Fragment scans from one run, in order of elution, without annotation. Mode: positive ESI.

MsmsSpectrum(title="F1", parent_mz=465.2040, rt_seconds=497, mz_values=[465.207, 328.029, 295.166, 337.130, 402.136, 338.172, 403.314, 285.338, 420.249, 429.225, 153.069, 364.212, 430.338, 320.257, 154.084, 171.104, 255.146, 124.093, 378.113, 407.247, 284.182, 323.313], intensity_values=[100, 76, 45, 45, 43, 41, 40, 39, 39, 36, 35, 35, 33, 31, 30, 30, 30, 29, 26, 26, 25, 25])

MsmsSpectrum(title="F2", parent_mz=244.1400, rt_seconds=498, mz_values=[162.091, 144.084, 145.065, 117.071, 119.087, 229.098, 200.127, 145.085, 163.094, 127.053, 93.064, 142.073, 151.080, 196.093, 123.043, 184.110, 174.061, 165.072, 202.116, 172.125, 144.056, 160.075], intensity_values=[100, 36, 34, 21, 19, 10, 9, 6, 6, 6, 5, 5, 5, 5, 5, 5, 4, 4, 4, 4, 4, 4])

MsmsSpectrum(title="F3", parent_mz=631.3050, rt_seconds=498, mz_values=[227.173, 320.164, 350.178, 554.291, 265.109, 362.969, 589.160, 603.321, 247.064, 268.178, 344.157, 377.208, 464.546, 297.153, 330.142, 415.218, 569.343, 388.146, 381.188, 490.336, 533.314, 623.340], intensity_values=[100, 94, 83, 77, 74, 74, 74, 70, 68, 68, 66, 66, 64, 62, 62, 62, 62, 53, 47, 47, 47, 47])

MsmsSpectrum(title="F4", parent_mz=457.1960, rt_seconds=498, mz_values=[457.202, 316.211, 149.025, 439.228, 375.174, 231.133, 149.020, 297.173, 422.167, 422.187, 278.154, 316.125, 358.171, 177.164, 300.173, 135.127, 145.100, 202.172, 285.118, 73.032, 376.165, 428.194], intensity_values=[100, 70, 69, 45, 35, 32, 28, 27, 27, 26, 24, 24, 22, 21, 20, 19, 19, 19, 19, 19, 19, 19])

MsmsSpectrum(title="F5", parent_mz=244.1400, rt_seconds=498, mz_values=[162.092, 144.083, 145.066, 88.956, 173.082, 228.139, 229.096, 160.115, 204.100, 119.084, 163.086, 127.030, 117.067, 184.112, 134.095, 202.130, 145.078, 160.078, 119.049, 186.093, 143.090, 163.102], intensity_values=[100, 18, 14, 6, 6, 6, 6, 6, 6, 6, 6, 5, 5, 5, 5, 5, 5, 4, 4, 4, 4, 4])

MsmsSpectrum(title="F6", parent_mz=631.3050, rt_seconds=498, mz_values=[631.301, 265.106, 461.193, 576.643, 552.413, 411.160, 99.045, 546.308, 422.289, 179.107, 338.101, 413.135, 317.159, 244.958, 620.403, 243.043, 305.176, 613.357, 520.340, 453.113, 582.279, 591.763], intensity_values=[100, 71, 53, 49, 38, 35, 34, 34, 32, 31, 30, 29, 28, 27, 27, 26, 26, 26, 25, 24, 24, 24])

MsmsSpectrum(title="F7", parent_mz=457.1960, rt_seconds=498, mz_values=[439.267, 360.250, 255.150, 285.154, 414.126, 205.130, 440.205, 135.125, 358.241, 251.110, 416.293, 444.115, 319.144, 402.135, 180.012, 199.086, 331.290, 372.212, 375.463, 321.118, 361.258, 375.181], intensity_values=[100, 86, 84, 72, 50, 49, 46, 45, 43, 40, 40, 39, 39, 39, 31, 31, 30, 29, 28, 26, 23, 22])

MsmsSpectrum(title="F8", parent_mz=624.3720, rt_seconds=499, mz_values=[444.334, 445.334, 426.331, 462.343, 560.630, 253.154, 190.105, 137.060, 462.241, 154.083, 135.080, 387.163, 297.171, 254.039, 580.188, 439.190, 530.060, 607.311, 609.955, 149.094, 607.159, 169.084], intensity_values=[100, 71, 39, 30, 18, 13, 13, 12, 11, 11, 10, 10, 10, 9, 9, 8, 8, 8, 8, 8, 8, 8])

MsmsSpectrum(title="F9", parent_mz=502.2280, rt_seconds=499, mz_values=[324.171, 461.212, 338.133, 385.249, 298.175, 180.112, 167.052, 402.155, 337.117, 243.176, 333.171, 209.075, 163.106, 149.030, 277.191, 181.093, 462.203, 81.070, 219.071, 309.193, 122.096, 379.131], intensity_values=[100, 99, 83, 77, 63, 60, 59, 57, 55, 49, 47, 45, 44, 43, 43, 40, 40, 39, 39, 39, 37, 37])

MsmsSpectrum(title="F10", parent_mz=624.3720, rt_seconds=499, mz_values=[444.335, 445.337, 538.288, 527.314, 624.374, 426.339, 237.161, 301.195, 586.845, 154.085, 555.363, 588.342, 519.278, 172.098, 425.154, 446.321, 454.270, 545.328, 320.187, 332.194, 602.839, 445.299], intensity_values=[100, 32, 24, 12, 10, 9, 9, 8, 8, 7, 7, 7, 7, 6, 6, 6, 6, 6, 6, 6, 6, 6])

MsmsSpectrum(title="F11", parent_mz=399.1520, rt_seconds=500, mz_values=[309.132, 241.106, 341.213, 331.227, 237.178, 255.086, 256.139, 164.046, 359.214, 201.067, 181.085, 358.192, 204.152, 280.131, 281.158, 203.149, 264.118, 274.064, 155.003, 287.165, 318.255, 364.225], intensity_values=[100, 81, 81, 79, 77, 75, 72, 65, 63, 61, 53, 51, 49, 49, 47, 47, 47, 47, 46, 46, 46, 44])

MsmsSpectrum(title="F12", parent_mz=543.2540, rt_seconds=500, mz_values=[543.261, 306.181, 243.129, 288.141, 431.206, 503.226, 514.283, 354.688, 514.749, 339.192, 218.121, 281.081, 387.197, 526.265, 241.157, 327.169, 415.227, 391.072, 397.134, 461.270, 329.181, 204.154], intensity_values=[100, 28, 23, 20, 19, 19, 18, 14, 14, 13, 13, 13, 13, 12, 12, 12, 12, 11, 11, 11, 11, 10])

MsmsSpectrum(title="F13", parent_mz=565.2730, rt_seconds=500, mz_values=[143.111, 270.213, 247.109, 466.333, 522.341, 218.101, 314.166, 335.136, 547.296, 127.114, 293.045, 386.228, 153.093, 359.193, 438.342, 536.773, 296.113, 487.344, 237.155, 243.127, 547.336, 381.204], intensity_values=[100, 87, 85, 81, 73, 69, 66, 65, 61, 60, 56, 56, 55, 53, 52, 52, 50, 50, 48, 48, 48, 47])

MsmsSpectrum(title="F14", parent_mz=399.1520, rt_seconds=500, mz_values=[119.095, 359.239, 229.169, 175.080, 209.118, 358.173, 230.170, 329.296, 367.198, 317.131, 121.031, 226.183, 282.198, 318.107, 362.958, 194.107, 317.148, 360.233, 211.076, 339.158, 123.044, 191.075], intensity_values=[100, 69, 46, 42, 40, 38, 34, 34, 34, 33, 30, 30, 30, 30, 30, 29, 27, 27, 25, 25, 25, 25])

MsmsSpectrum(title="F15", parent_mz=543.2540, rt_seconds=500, mz_values=[363.159, 133.091, 447.258, 514.275, 499.319, 288.138, 315.195, 419.203, 241.116, 143.112, 227.089, 253.119, 424.725, 534.317, 443.205, 465.277, 261.109, 330.220, 499.254, 221.184, 288.160, 445.275], intensity_values=[100, 95, 73, 69, 57, 51, 48, 47, 44, 43, 43, 42, 42, 42, 40, 40, 39, 39, 39, 38, 38, 37])

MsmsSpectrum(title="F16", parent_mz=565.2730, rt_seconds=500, mz_values=[565.274, 299.214, 547.310, 200.082, 247.078, 198.071, 241.051, 173.138, 450.177, 529.274, 279.152, 319.137, 429.234, 544.239, 534.718, 199.101, 318.151, 225.138, 379.171, 477.211, 507.218, 307.158], intensity_values=[100, 24, 24, 16, 15, 15, 14, 13, 11, 11, 11, 11, 11, 11, 10, 10, 10, 10, 10, 10, 10, 9])

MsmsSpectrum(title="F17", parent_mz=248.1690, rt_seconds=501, mz_values=[175.148, 248.168, 159.088, 246.129, 119.082, 190.128, 150.091, 189.166, 164.137, 233.125, 157.072, 149.062, 124.993, 164.155, 109.099, 232.101, 110.059, 131.084, 145.095, 170.111, 172.109, 230.188], intensity_values=[100, 97, 95, 82, 70, 65, 62, 57, 55, 53, 52, 50, 47, 47, 43, 42, 38, 38, 38, 38, 37, 37])

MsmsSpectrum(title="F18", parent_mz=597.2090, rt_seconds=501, mz_values=[553.240, 417.257, 597.213, 311.125, 499.267, 417.274, 256.286, 500.267, 554.242, 396.124, 418.253, 540.271, 373.234, 505.262, 310.162, 571.301, 241.148, 382.248, 418.276, 164.906, 329.130, 498.284], intensity_values=[100, 97, 53, 33, 32, 31, 20, 17, 16, 14, 13, 13, 11, 10, 10, 8, 8, 8, 8, 7, 7, 7])

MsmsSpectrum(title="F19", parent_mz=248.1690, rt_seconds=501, mz_values=[146.093, 119.086, 95.088, 105.076, 88.972, 161.103, 124.103, 190.079, 106.069, 84.954, 106.053, 133.110, 152.143, 146.102, 91.055, 103.060, 109.084, 163.083, 187.119, 192.066, 124.089, 162.127], intensity_values=[100, 85, 81, 72, 60, 59, 50, 45, 44, 42, 38, 37, 36, 35, 32, 32, 31, 31, 31, 31, 29, 29])

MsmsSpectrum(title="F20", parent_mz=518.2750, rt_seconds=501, mz_values=[351.179, 291.157, 319.156, 304.148, 235.100, 356.214, 231.141, 259.136, 501.238, 263.176, 465.236, 273.147, 233.108, 320.160, 351.196, 500.256, 161.103, 377.171, 157.068, 518.276, 290.158, 259.126], intensity_values=[100, 46, 37, 29, 23, 21, 21, 18, 18, 17, 17, 15, 15, 15, 14, 14, 14, 13, 13, 13, 12, 12])

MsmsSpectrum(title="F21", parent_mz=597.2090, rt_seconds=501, mz_values=[311.132, 553.244, 417.261, 499.267, 311.119, 417.279, 493.344, 418.259, 124.085, 500.288, 516.389, 460.190, 333.222, 318.181, 349.327, 173.137, 278.140, 314.181, 500.273, 439.781, 312.150, 544.367], intensity_values=[100, 71, 39, 38, 33, 17, 13, 13, 12, 11, 11, 11, 10, 10, 9, 8, 8, 8, 8, 8, 7, 7])

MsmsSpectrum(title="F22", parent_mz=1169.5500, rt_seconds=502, mz_values=[1036.962, 903.831, 881.397, 881.282, 753.391, 599.275, 621.292, 442.227, 614.692, 633.238, 1110.595, 1161.628, 308.171, 1162.067, 476.776, 1089.788, 492.176, 735.164, 905.113, 1081.379, 1129.542, 716.374], intensity_values=[100, 88, 83, 78, 71, 66, 61, 59, 59, 59, 59, 59, 56, 56, 54, 54, 49, 49, 49, 49, 49, 46])

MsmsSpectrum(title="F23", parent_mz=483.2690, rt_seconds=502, mz_values=[455.298, 392.162, 235.147, 149.100, 402.196, 423.239, 303.200, 277.080, 367.191, 434.291, 437.345, 219.107, 401.183, 448.276, 105.037, 379.247, 194.125, 225.175, 246.189, 440.313, 448.346, 199.152], intensity_values=[100, 80, 65, 63, 61, 59, 57, 55, 49, 48, 48, 47, 45, 43, 41, 41, 40, 39, 39, 37, 37, 36])

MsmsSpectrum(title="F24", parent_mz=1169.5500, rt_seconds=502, mz_values=[887.415, 1116.017, 1133.533, 1002.325, 1019.302, 1133.589, 568.002, 1037.514, 1153.453, 1125.567, 1135.666, 807.465, 369.159, 569.254, 881.359, 882.188, 887.369, 1167.626, 595.249, 599.263, 906.310, 935.459], intensity_values=[100, 55, 41, 27, 27, 27, 25, 24, 23, 23, 23, 22, 21, 21, 21, 21, 19, 19, 18, 18, 18, 18])

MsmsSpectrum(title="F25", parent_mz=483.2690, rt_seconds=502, mz_values=[257.127, 373.272, 168.091, 335.166, 360.284, 466.382, 251.157, 197.141, 395.202, 287.056, 209.117, 115.057, 402.174, 269.127, 455.305, 384.080, 121.064, 444.847, 223.138, 275.233, 357.211, 133.086], intensity_values=[100, 98, 82, 57, 57, 56, 55, 53, 53, 50, 47, 41, 40, 39, 39, 38, 33, 33, 32, 32, 32, 32])

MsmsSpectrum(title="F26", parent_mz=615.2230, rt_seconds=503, mz_values=[327.097, 327.112, 515.791, 228.280, 311.136, 533.271, 327.177, 327.125, 328.097, 415.248, 99.028, 533.309, 331.195, 304.239, 133.090, 327.164, 348.130, 297.148, 417.237, 489.266, 326.296, 388.908], intensity_values=[100, 47, 23, 20, 18, 11, 10, 8, 8, 7, 7, 7, 7, 6, 6, 6, 6, 5, 5, 5, 5, 4])

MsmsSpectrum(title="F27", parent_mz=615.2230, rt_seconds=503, mz_values=[327.104, 267.131, 328.100, 121.041, 311.138, 157.107, 207.113, 534.297, 327.177, 533.294, 311.123, 598.446, 293.108, 390.219, 375.151, 556.288, 328.118, 187.164, 597.407, 113.097, 253.127, 309.224], intensity_values=[100, 14, 7, 6, 5, 5, 4, 4, 4, 4, 4, 4, 4, 4, 4, 3, 3, 3, 2, 2, 2, 2])

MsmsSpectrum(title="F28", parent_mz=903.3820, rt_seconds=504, mz_values=[615.237, 903.382, 327.111, 599.256, 579.216, 616.253, 615.267, 556.329, 328.110, 593.261, 327.095, 805.833, 284.850, 141.095, 397.151, 184.156, 754.395, 823.374, 487.261, 593.338, 831.407, 765.480], intensity_values=[100, 99, 51, 23, 17, 17, 16, 16, 14, 13, 13, 11, 11, 9, 8, 8, 8, 7, 7, 7, 7, 6])

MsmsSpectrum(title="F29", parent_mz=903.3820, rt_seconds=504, mz_values=[903.372, 615.243, 616.240, 809.145, 327.111, 327.098, 576.780, 888.475, 615.209, 639.291, 599.272, 516.204, 340.848, 638.333, 145.092, 595.267, 591.451, 729.881, 759.960, 826.348, 580.299, 800.408], intensity_values=[100, 88, 24, 13, 12, 12, 9, 9, 9, 8, 7, 7, 6, 6, 6, 5, 5, 5, 5, 5, 5, 5])

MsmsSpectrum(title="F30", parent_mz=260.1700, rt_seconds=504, mz_values=[136.924, 95.087, 93.072, 91.061, 161.131, 157.070, 162.138, 172.079, 173.129, 131.084, 150.100, 242.133, 189.134, 244.112, 243.109, 137.907, 200.111, 169.100, 185.132, 91.002, 125.099, 130.077], intensity_values=[100, 77, 60, 49, 47, 46, 46, 46, 40, 39, 39, 39, 38, 32, 29, 27, 27, 26, 26, 25, 25, 25])

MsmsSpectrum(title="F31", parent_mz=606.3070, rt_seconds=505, mz_values=[418.226, 437.214, 437.231, 589.323, 450.870, 438.216, 375.221, 154.168, 395.078, 278.148, 220.121, 360.311, 371.223, 426.010, 175.034, 508.416, 383.213, 287.125, 565.142, 589.395, 290.240, 395.067], intensity_values=[100, 41, 34, 26, 22, 17, 17, 16, 16, 16, 16, 16, 15, 14, 13, 13, 13, 13, 13, 12, 12, 11])

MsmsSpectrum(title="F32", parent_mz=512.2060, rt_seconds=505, mz_values=[336.089, 230.120, 207.063, 336.078, 337.095, 188.075, 109.109, 494.229, 494.214, 149.026, 208.085, 265.106, 89.066, 207.079, 231.121, 262.117, 189.061, 139.023, 247.089, 200.210, 247.104, 214.153], intensity_values=[100, 47, 43, 35, 31, 19, 18, 18, 17, 17, 15, 12, 10, 9, 7, 7, 7, 7, 6, 6, 6, 6])

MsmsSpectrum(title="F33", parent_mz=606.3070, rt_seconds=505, mz_values=[606.309, 365.179, 395.084, 347.193, 418.222, 419.227, 126.140, 565.322, 588.264, 500.279, 320.234, 179.117, 438.040, 408.174, 398.227, 596.308, 547.159, 280.181, 396.184, 274.277, 312.135, 575.399], intensity_values=[100, 21, 17, 16, 14, 13, 11, 10, 10, 9, 8, 8, 8, 7, 6, 6, 6, 6, 6, 6, 6, 6])

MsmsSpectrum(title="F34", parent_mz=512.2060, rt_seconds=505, mz_values=[336.087, 207.066, 230.120, 149.023, 265.107, 188.075, 494.229, 337.083, 288.157, 231.116, 495.349, 337.098, 188.066, 434.347, 303.154, 430.261, 455.232, 254.189, 323.151, 217.158, 235.109, 133.095], intensity_values=[100, 51, 41, 27, 26, 21, 18, 15, 14, 13, 12, 11, 11, 10, 9, 8, 8, 7, 7, 7, 7, 7])

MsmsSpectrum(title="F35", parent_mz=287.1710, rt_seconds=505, mz_values=[171.082, 213.127, 213.138, 227.141, 131.088, 155.085, 122.066, 172.095, 226.139, 187.116, 106.085, 107.092, 143.093, 172.081, 229.128, 137.104, 198.103, 144.096, 227.155, 143.059, 91.054, 185.132], intensity_values=[100, 68, 18, 13, 12, 9, 7, 6, 6, 6, 5, 5, 5, 5, 5, 4, 4, 4, 4, 4, 4, 4])

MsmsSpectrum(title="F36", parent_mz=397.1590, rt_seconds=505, mz_values=[231.140, 249.153, 246.167, 203.140, 161.099, 144.100, 263.164, 277.157, 175.114, 157.129, 137.092, 96.082, 260.138, 133.102, 273.146, 149.141, 175.152, 187.151, 135.115, 193.101, 191.068, 175.104], intensity_values=[100, 64, 36, 33, 21, 18, 17, 17, 16, 15, 14, 14, 14, 13, 13, 12, 12, 12, 11, 11, 11, 11])

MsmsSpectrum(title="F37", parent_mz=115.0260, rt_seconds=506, mz_values=[89.044, 89.037, 63.028, 65.039, 75.012, 64.032, 75.021, 89.002, 62.017, 63.021, 65.926, 90.039], intensity_values=[100, 99, 31, 29, 27, 26, 26, 23, 19, 14, 14, 12])

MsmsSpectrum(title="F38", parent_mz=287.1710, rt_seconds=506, mz_values=[171.081, 213.131, 214.137, 143.085, 227.155, 227.136, 226.142, 270.181, 133.033, 246.198, 91.056, 117.065, 106.070, 121.067, 79.055, 185.131, 269.191, 145.110, 209.136, 188.086, 211.117, 131.087], intensity_values=[100, 98, 15, 15, 14, 14, 13, 11, 10, 8, 7, 7, 7, 7, 7, 6, 6, 6, 5, 5, 5, 5])

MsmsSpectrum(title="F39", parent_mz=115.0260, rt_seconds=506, mz_values=[89.040, 63.025, 87.026, 75.009, 74.014, 63.021, 90.040, 74.018, 113.038], intensity_values=[100, 23, 23, 21, 19, 14, 13, 9, 8])

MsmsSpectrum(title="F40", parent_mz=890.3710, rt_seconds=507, mz_values=[602.278, 603.261, 625.238, 664.383, 770.299, 328.166, 653.267, 847.417, 548.315, 581.962, 873.264, 601.269, 844.397, 361.183, 544.290, 467.531, 312.137, 508.802, 639.146, 389.226, 462.204, 454.234], intensity_values=[100, 73, 60, 49, 45, 44, 44, 43, 41, 33, 32, 32, 31, 30, 30, 25, 24, 24, 24, 23, 23, 22])

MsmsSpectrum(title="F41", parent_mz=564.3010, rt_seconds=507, mz_values=[152.109, 536.274, 355.033, 389.218, 425.250, 452.294, 107.091, 412.265, 137.101, 133.098, 207.103, 319.090, 207.117, 389.173, 556.811, 283.133, 93.070, 205.100, 205.122, 556.774, 240.206, 284.167], intensity_values=[100, 80, 64, 64, 62, 59, 55, 54, 54, 52, 52, 52, 50, 48, 48, 46, 45, 45, 45, 45, 43, 43])

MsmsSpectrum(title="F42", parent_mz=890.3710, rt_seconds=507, mz_values=[603.241, 795.067, 599.291, 790.709, 788.366, 600.280, 179.108, 662.298, 773.424, 601.279, 640.378, 795.708, 652.360, 868.953, 655.267, 851.296, 350.228, 602.249, 603.284, 625.317, 836.883, 313.335], intensity_values=[100, 42, 40, 38, 35, 34, 27, 27, 27, 26, 26, 26, 24, 24, 23, 23, 23, 21, 20, 20, 20, 20])

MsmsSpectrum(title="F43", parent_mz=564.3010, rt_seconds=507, mz_values=[107.090, 507.317, 255.123, 263.132, 197.142, 227.097, 95.091, 215.143, 300.141, 118.088, 247.170, 297.087, 449.267, 276.205, 277.189, 363.158, 451.374, 127.074, 182.134, 315.070, 458.233, 101.076], intensity_values=[100, 84, 71, 71, 66, 63, 61, 61, 60, 58, 58, 56, 53, 52, 52, 47, 47, 45, 45, 45, 45, 44])

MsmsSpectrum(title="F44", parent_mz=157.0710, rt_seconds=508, mz_values=[141.071, 115.060, 142.074, 128.068, 128.061, 141.081, 116.062, 127.053, 143.081, 143.089, 157.071, 91.059, 101.044, 114.046, 142.086, 91.050, 129.067, 79.054, 103.054], intensity_values=[100, 44, 40, 33, 25, 18, 16, 14, 13, 13, 10, 6, 6, 6, 5, 4, 4, 4, 4])

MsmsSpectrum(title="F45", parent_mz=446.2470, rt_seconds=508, mz_values=[195.922, 241.121, 115.963, 155.997, 115.968, 323.083, 247.182, 156.004, 254.225, 387.220, 165.096, 197.914, 309.170, 155.035, 292.176, 386.161, 305.119, 204.977, 277.138, 216.077, 183.108, 428.278], intensity_values=[100, 53, 51, 44, 42, 42, 29, 25, 23, 23, 22, 20, 18, 17, 16, 16, 15, 14, 14, 14, 14, 14])

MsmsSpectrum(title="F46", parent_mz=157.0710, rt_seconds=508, mz_values=[141.071, 142.078, 115.055, 128.062, 141.082, 129.067, 143.071, 89.047, 116.066, 116.049, 116.061, 139.058, 107.009, 143.085, 155.095, 157.069, 127.056, 79.055, 77.037, 77.045], intensity_values=[100, 74, 39, 20, 18, 11, 11, 9, 7, 6, 4, 4, 3, 3, 3, 3, 3, 3, 3, 2])

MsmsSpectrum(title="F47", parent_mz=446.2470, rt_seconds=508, mz_values=[115.965, 195.921, 241.110, 323.087, 305.113, 241.124, 117.967, 169.057, 155.035, 382.252, 363.173, 154.975, 163.052, 113.068, 223.108, 117.958, 157.038, 293.146, 243.113, 156.001, 169.020, 183.032], intensity_values=[100, 49, 36, 25, 25, 21, 15, 15, 14, 14, 12, 11, 11, 11, 10, 9, 9, 9, 8, 8, 8, 8])

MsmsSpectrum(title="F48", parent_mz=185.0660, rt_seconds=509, mz_values=[142.079, 141.079, 141.068, 142.073, 129.067, 115.054, 128.066, 169.075, 127.056, 128.058, 165.070, 158.098, 154.075, 145.069, 155.098, 139.042, 84.961, 98.970, 116.055, 155.081, 77.041, 152.070], intensity_values=[100, 77, 65, 39, 30, 26, 26, 25, 18, 16, 14, 13, 11, 11, 10, 9, 9, 7, 7, 7, 6, 6])

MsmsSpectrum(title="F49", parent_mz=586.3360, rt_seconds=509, mz_values=[89.062, 526.307, 445.280, 558.778, 355.090, 113.057, 351.155, 139.087, 186.112, 221.124, 505.983, 527.244, 569.373, 309.102, 405.218, 449.344, 545.313, 347.237, 410.204, 285.107, 347.191, 377.116], intensity_values=[100, 70, 69, 69, 52, 50, 50, 46, 46, 46, 43, 43, 43, 40, 40, 40, 40, 37, 37, 35, 35, 35])

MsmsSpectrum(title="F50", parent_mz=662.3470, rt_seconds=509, mz_values=[437.198, 427.184, 536.329, 396.213, 580.250, 351.214, 347.178, 447.863, 231.111, 539.140, 586.299, 397.696, 552.132, 151.078, 403.178, 413.054, 541.268, 370.159, 565.995, 575.350, 208.083, 345.203], intensity_values=[100, 94, 65, 59, 47, 44, 40, 39, 38, 38, 36, 35, 35, 33, 33, 32, 31, 29, 29, 29, 28, 28])

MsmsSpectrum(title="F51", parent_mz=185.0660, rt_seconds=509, mz_values=[141.072, 142.076, 115.058, 128.067, 155.087, 102.959, 127.051, 152.064, 130.088, 169.056, 142.089, 91.054, 115.050, 128.056, 143.080, 170.069, 116.063, 129.079, 129.069, 105.066, 77.036, 98.970], intensity_values=[100, 65, 47, 36, 34, 24, 17, 16, 15, 14, 14, 12, 12, 12, 11, 10, 8, 8, 7, 7, 6, 6])

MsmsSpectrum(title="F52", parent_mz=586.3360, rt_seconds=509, mz_values=[329.146, 314.130, 436.721, 406.721, 321.141, 568.513, 508.369, 568.380, 133.088, 299.085, 505.276, 158.119, 210.157, 121.065, 319.123, 501.135, 395.213, 558.825, 267.119, 558.763, 536.310, 209.125], intensity_values=[100, 92, 86, 84, 81, 79, 75, 60, 55, 55, 55, 47, 47, 45, 45, 45, 42, 42, 41, 39, 37, 36])

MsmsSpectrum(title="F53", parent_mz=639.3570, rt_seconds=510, mz_values=[599.267, 311.127, 133.093, 603.388, 165.092, 133.085, 251.151, 196.117, 105.069, 89.061, 351.223, 430.121, 121.060, 622.384, 105.077, 621.349, 408.783, 193.132, 235.173, 542.317, 93.072, 429.249], intensity_values=[100, 59, 7, 5, 5, 4, 4, 3, 3, 3, 3, 3, 3, 3, 3, 2, 2, 2, 2, 2, 2, 2])

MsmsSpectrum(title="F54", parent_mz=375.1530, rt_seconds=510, mz_values=[105.034, 283.134, 265.123, 175.043, 205.088, 255.140, 277.142, 255.151, 266.133, 109.100, 227.215, 173.066, 284.149, 173.057, 284.132, 319.195, 107.088, 143.041, 256.141, 175.109, 214.165, 211.123], intensity_values=[100, 69, 24, 20, 14, 12, 10, 10, 9, 9, 8, 8, 8, 7, 7, 6, 5, 5, 5, 5, 4, 4])

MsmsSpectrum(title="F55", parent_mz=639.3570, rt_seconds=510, mz_values=[599.264, 311.128, 639.361, 149.093, 269.152, 600.258, 600.285, 390.164, 559.109, 507.298, 133.090, 526.363, 131.090, 496.409, 399.226, 504.349, 475.337, 553.310, 147.074, 416.223, 277.193, 312.990], intensity_values=[100, 85, 8, 4, 4, 4, 3, 3, 3, 3, 3, 3, 3, 2, 2, 2, 2, 2, 2, 2, 2, 2])

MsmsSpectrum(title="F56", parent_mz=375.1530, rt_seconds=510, mz_values=[283.135, 105.035, 265.124, 173.060, 255.145, 255.130, 175.037, 109.111, 233.170, 277.149, 177.094, 346.219, 319.199, 175.048, 176.044, 205.089, 106.035, 91.060, 361.237, 109.099, 284.142, 209.132], intensity_values=[100, 95, 34, 18, 18, 17, 17, 15, 15, 14, 13, 13, 12, 10, 9, 9, 8, 8, 8, 8, 7, 7])

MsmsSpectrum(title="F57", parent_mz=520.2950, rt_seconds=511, mz_values=[352.199, 309.138, 360.298, 133.084, 371.184, 232.996, 148.064, 226.176, 391.219, 242.947, 276.727, 403.211, 426.274, 205.131, 244.164, 268.224, 297.163, 462.194, 502.335, 502.464, 484.185, 273.043], intensity_values=[100, 95, 87, 75, 68, 62, 52, 52, 52, 50, 50, 50, 50, 48, 48, 48, 48, 48, 48, 48, 46, 45])

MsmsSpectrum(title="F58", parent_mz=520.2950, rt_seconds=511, mz_values=[316.169, 362.169, 287.133, 378.287, 101.086, 342.907, 380.189, 183.126, 433.219, 421.080, 285.149, 471.350, 436.171, 477.293, 168.100, 378.139, 402.861, 512.291, 142.945, 315.161, 184.911, 201.131], intensity_values=[100, 96, 94, 94, 92, 90, 90, 86, 84, 74, 70, 66, 62, 60, 58, 56, 56, 56, 54, 54, 52, 52])

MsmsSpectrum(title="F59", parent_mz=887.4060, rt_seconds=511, mz_values=[887.403, 599.264, 600.269, 311.133, 599.293, 636.692, 293.227, 620.212, 311.122, 879.020, 518.230, 753.829, 645.327, 742.349, 265.109, 481.318, 695.409, 856.888, 442.266, 591.208, 419.183, 615.156], intensity_values=[100, 51, 10, 8, 5, 5, 3, 3, 3, 3, 2, 2, 2, 2, 2, 2, 2, 2, 2, 2, 2, 2])

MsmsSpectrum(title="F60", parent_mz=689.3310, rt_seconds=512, mz_values=[521.162, 588.302, 145.127, 645.316, 656.910, 646.395, 177.129, 609.236, 545.278, 307.197, 646.831, 279.107, 676.840, 319.124, 649.291, 395.150, 459.204, 269.040, 289.157, 405.159, 431.171, 573.361], intensity_values=[100, 94, 91, 67, 67, 65, 64, 64, 61, 59, 58, 52, 51, 48, 48, 45, 45, 43, 41, 41, 41, 41])

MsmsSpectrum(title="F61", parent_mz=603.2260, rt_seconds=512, mz_values=[559.254, 560.247, 143.041, 418.032, 126.062, 423.221, 145.051, 567.373, 586.311, 207.000, 542.312, 225.010, 258.101, 344.198, 411.322, 338.072, 143.030, 537.272, 523.440, 227.108, 449.283, 194.104], intensity_values=[100, 30, 27, 20, 18, 17, 15, 15, 15, 14, 14, 13, 13, 12, 12, 11, 11, 11, 10, 10, 10, 9])

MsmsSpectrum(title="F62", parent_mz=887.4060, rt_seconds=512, mz_values=[887.414, 599.270, 311.131, 600.249, 814.898, 601.260, 610.404, 850.463, 318.175, 798.393, 589.253, 690.308, 715.530, 771.537, 600.288, 478.734, 719.591, 133.094, 247.166, 869.444, 879.492, 207.075], intensity_values=[100, 27, 14, 10, 3, 3, 3, 3, 3, 3, 3, 2, 2, 2, 2, 2, 2, 2, 2, 2, 2, 2])

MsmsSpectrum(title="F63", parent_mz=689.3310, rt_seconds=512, mz_values=[351.159, 660.335, 656.325, 585.038, 300.156, 629.382, 247.140, 269.139, 337.086, 455.365, 546.270, 601.327, 407.138, 471.229, 382.215, 426.737, 152.083, 327.200, 623.293, 133.093, 311.116, 361.068], intensity_values=[100, 80, 63, 58, 54, 52, 51, 51, 51, 51, 51, 49, 46, 46, 45, 45, 43, 43, 43, 42, 42, 42])

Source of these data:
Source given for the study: cover crops
Study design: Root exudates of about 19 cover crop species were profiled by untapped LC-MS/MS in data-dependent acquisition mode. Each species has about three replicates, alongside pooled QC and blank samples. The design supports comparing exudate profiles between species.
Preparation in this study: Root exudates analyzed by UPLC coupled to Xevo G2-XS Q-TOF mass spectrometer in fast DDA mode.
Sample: material: root exudate
Title: CoverCrop RootExudates LCMS/MS DDA
